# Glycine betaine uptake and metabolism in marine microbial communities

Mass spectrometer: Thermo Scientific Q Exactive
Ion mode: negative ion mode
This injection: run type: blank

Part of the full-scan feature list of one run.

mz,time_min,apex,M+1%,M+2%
208.0436,0.05,4.9e5,-,-
244.0647,0.05,4.4e5,-,-
225.0460,0.05,3.9e5,-,-
242.0491,0.05,3.1e5,-,-
92.0494,0.05,2.1e5,-,-
224.0380,0.05,2.0e5,-,-
198.0222,0.05,2.0e5,-,-
148.1122,0.05,1.7e5,-,-
211.2834,0.05,1.4e5,-,-
273.6751,0.05,1.3e5,-,-
91.0415,0.05,1.2e5,-,-
135.0349,0.05,8.9e4,-,-
273.6656,0.05,7.4e4,-,-
212.8705,0.06,1.4e5,-,-
60.0171,0.06,9.9e4,-,-
114.0186,0.08,5.8e5,-,-
96.0079,0.08,5.6e5,-,-
115.0026,0.08,5.3e5,-,-
87.0076,0.08,5.0e5,-,-
100.0029,0.08,3.8e5,-,-
164.0822,0.08,2.9e5,-,-
85.0283,0.08,2.2e5,-,-
101.0232,0.08,1.4e5,-,-
141.0191,0.08,7.6e4,-,-
73.0157,0.09,3.8e5,-,-
146.9651,0.11,4.6e5,-,-
60.9822,0.13,4.0e5,-,-
112.9845,0.13,1.4e5,-,-
60.8696,0.15,5.6e5,-,-
117.0182,0.15,4.7e5,-,-
118.9171,0.15,3.8e5,-,-
284.2679,0.15,3.3e5,-,-
256.2363,0.15,3.1e5,-,-
143.1066,0.15,2.4e5,-,-
145.9829,0.16,8.1e4,-,-
121.0285,0.18,3.7e5,-,-
188.9388,0.18,2.9e5,-,-
88.0028,0.18,2.0e5,-,-
228.1577,0.18,1.5e5,-,-
150.0664,0.19,6.0e5,-,-
99.0188,0.19,3.7e5,-,-
111.0189,0.19,2.3e5,-,-
227.2016,0.19,1.9e5,-,-
283.6373,0.19,1.3e5,-,-
61.0168,0.21,5.1e5,-,-
112.9981,0.21,3.7e5,-,-
280.2648,0.21,1.1e5,-,-
400.8681,0.23,1.5e5,-,-
178.9023,0.24,3.3e5,-,-
294.9038,0.24,2.3e5,-,-
60.9784,0.24,2.1e5,-,-
146.0238,0.24,1.5e5,-,-
63.9995,0.24,1.5e5,-,-
76.9688,0.24,1.1e5,-,-
158.0074,0.26,4.6e5,-,-
214.0809,0.26,4.6e5,-,-
80.0106,0.26,2.8e5,-,-
284.8674,0.26,1.9e5,-,-
129.0911,0.26,1.3e5,-,-
154.0866,0.26,1.2e5,-,-
115.0390,0.26,1.1e5,-,-
157.0150,0.27,6.1e5,-,-
162.9593,0.27,3.7e5,-,-
244.8748,0.27,3.5e5,-,-
350.8390,0.27,1.2e5,-,-
228.9317,0.32,4.3e5,-,-
228.1454,0.32,2.1e5,-,-
60.8696,0.34,6.3e5,-,-
61.0270,0.34,3.2e5,-,-
100.0393,0.34,3.0e5,-,-
334.8965,0.35,1.6e5,-,-
111.0553,0.37,1.2e5,-,-
128.0091,0.37,1.2e5,-,-
239.1401,0.37,9.6e4,-,-
91.0209,0.39,2.9e5,-,-
228.1404,0.39,1.9e5,-,-
145.0511,0.40,4.4e5,-,-
61.0044,0.40,2.2e5,-,-
63.9995,0.40,1.6e5,-,-
130.0401,0.43,1.4e5,-,-
284.8674,0.45,1.9e5,-,-
72.9919,0.45,1.3e5,-,-
74.9926,0.48,1.5e5,-,-
214.0770,0.48,1.3e5,-,-
336.3276,0.50,1.5e5,-,-
61.0091,0.51,1.9e5,-,-
143.9148,0.51,1.5e5,-,-
99.0188,0.53,2.5e5,-,-
166.9568,0.54,1.5e5,-,-
165.0186,0.54,1.2e5,-,-
228.1299,0.56,2.0e5,-,-
112.9845,0.58,1.2e5,-,-
146.0238,0.58,1.1e5,-,-
123.4381,0.58,8.7e4,-,-
336.3275,0.61,1.6e5,-,-
281.2489,0.61,1.0e5,-,-
61.0031,0.62,4.6e5,-,-
133.0510,0.62,2.1e5,-,-
180.9575,0.64,8.4e4,-,-
228.1237,0.65,2.0e5,-,-
